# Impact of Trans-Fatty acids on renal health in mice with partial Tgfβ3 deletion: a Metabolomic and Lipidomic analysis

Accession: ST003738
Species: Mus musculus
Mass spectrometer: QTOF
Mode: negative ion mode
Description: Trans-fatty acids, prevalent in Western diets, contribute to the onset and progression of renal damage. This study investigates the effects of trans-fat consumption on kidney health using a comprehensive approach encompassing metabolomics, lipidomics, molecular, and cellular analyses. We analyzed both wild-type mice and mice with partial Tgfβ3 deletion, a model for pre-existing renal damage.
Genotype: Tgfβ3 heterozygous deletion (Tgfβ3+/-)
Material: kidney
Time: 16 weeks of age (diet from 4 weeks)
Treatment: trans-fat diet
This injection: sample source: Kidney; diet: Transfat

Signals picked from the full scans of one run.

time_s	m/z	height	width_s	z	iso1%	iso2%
1067	781.504	1.0e4	20	1	53	16
1068	810.457	1.0e4	21	-	-	-
1068	796.479	3.9e3	19	1	45	-
1070	690.604	1.6e4	21	1	49	13
1071	834.458	6.0e3	13	1	58	21
1071	811.460	4.8e3	20	1	44	14
1071	814.400	4.4e3	19	1	56	79
1072	824.429	8.0e3	15	1	53	40
1072	805.504	5.4e3	15	1	53	18
1072	779.502	4.3e3	16	1	59	-
1084	1018.739	3.4e3	12	1	60	26
1085	843.659	3.9e3	29	1	52	27
1091	831.660	5.1e4	27	1	47	-
1095	833.664	6.5e3	30	-	-	-
1095	458.002	5.3e3	262	1	38	-
1095	899.646	5.1e3	28	1	54	21
1098	906.634	1.6e4	16	1	54	23
1098	678.604	3.3e3	12	1	52	-
1107	666.604	1.8e4	11	1	43	13
1107	765.521	3.8e3	11	1	53	-
1121	856.684	5.4e3	11	-	-	-
1126	890.639	6.2e3	17	1	52	29
1126	1094.928	3.8e3	306	-	-	-
1134	857.676	4.3e4	62	1	49	-
1135	925.662	5.0e3	63	-	-	-
1141	692.620	2.8e4	12	1	50	12
1141	781.507	3.4e3	12	1	51	-
1142	791.537	5.1e3	13	1	59	18
1149	680.620	4.9e3	12	1	38	-
1155	845.674	6.8e3	47	1	57	20
1155	338.984	4.6e3	434	-	-	-
1162	532.020	3.5e3	277	-	-	-
1163	254.936	3.3e3	276	-	-	-
1168	373.954	7.1e3	233	1	29	49
1169	384.983	5.0e3	291	-	-	-
1189	694.635	2.3e4	11	1	44	13
1190	793.551	4.2e3	11	1	52	-
1199	859.690	2.3e4	45	-	-	-
1205	927.677	3.6e3	46	-	-	-
1207	860.694	1.2e4	48	-	-	-
1213	861.697	3.6e3	54	-	-	-
1245	180.974	4.3e3	51	-	-	-
1266	235.943	5.0e3	311	-	-	-
1288	235.927	8.2e3	105	-	-	-
1290	101.950	8.8e3	13	-	-	-
1301	100.934	2.5e4	1193	-	-	-
1348	228.990	3.6e3	408	-	-	-
1356	194.989	5.3e3	125	-	-	-
1357	242.986	3.4e3	392	-	-	-
1358	101.950	1.1e4	112	-	-	-
1360	444.972	3.7e3	138	-	-	-
1363	392.976	5.0e3	110	-	-	-
1363	168.989	3.3e3	564	-	-	-
1365	280.983	4.5e4	564	-	-	-
1365	292.983	5.1e3	226	-	-	-
1366	544.966	1.1e4	453	-	-	-
1366	307.856	5.6e3	693	-	-	-
1366	442.973	3.7e3	166	-	-	-
1367	430.973	6.6e4	432	1	9	-
1367	380.977	6.3e4	430	1	9	-
1367	330.980	5.5e4	451	1	8	-
1367	530.967	3.6e4	732	-	-	-
1367	494.969	7.0e3	223	1	16	-
1369	480.970	4.9e4	529	1	11	-
1369	118.993	4.1e3	827	-	-	-
1369	281.986	3.4e3	340	-	-	-
1373	594.962	1.4e4	640	-	-	-
1376	278.987	3.4e3	177	-	-	-
1382	230.986	3.7e4	678	1	6	-
1382	98.955	7.0e3	689	-	-	-
1385	172.991	3.9e3	194	-	-	-
1386	156.996	1.4e4	186	-	-	-
1422	217.861	3.9e3	682	-	-	-
1430	101.950	1.0e4	24	-	-	-
1463	180.974	4.8e3	4	-	-	-
1491	101.950	1.1e4	17	-	-	-
1503	101.950	1.0e4	6	-	-	-
1519	101.950	1.0e4	11	-	-	-
1535	101.942	2.0e4	847	-	-	-
1537	304.913	6.6e3	682	-	-	-
1538	180.974	6.1e3	11	-	-	-
1544	136.910	4.4e3	646	-	-	-
1557	145.933	1.7e4	734	-	-	-
1558	310.931	3.7e3	757	-	-	-
1562	288.936	3.7e3	654	-	-	-
1565	92.921	4.4e3	682	-	-	-
1594	160.989	4.1e3	589	-	-	-
1608	127.870	9.3e3	484	-	-	-
1610	126.881	4.6e3	502	-	-	-
1610	378.918	3.3e3	610	-	-	-
1612	91.913	9.4e3	746	-	-	-
1612	93.910	3.7e3	526	-	-	-
1616	249.978	5.0e3	737	-	-	-
1619	125.873	1.4e4	497	-	-	-
1619	135.903	3.7e3	566	-	-	-
1667	338.873	4.3e3	696	-	-	-
1671	204.981	3.9e3	681	-	-	-
1680	101.950	1.0e4	9	-	-	-
1794	166.994	3.4e3	337	-	-	-
1806	180.973	9.1e3	362	-	-	-
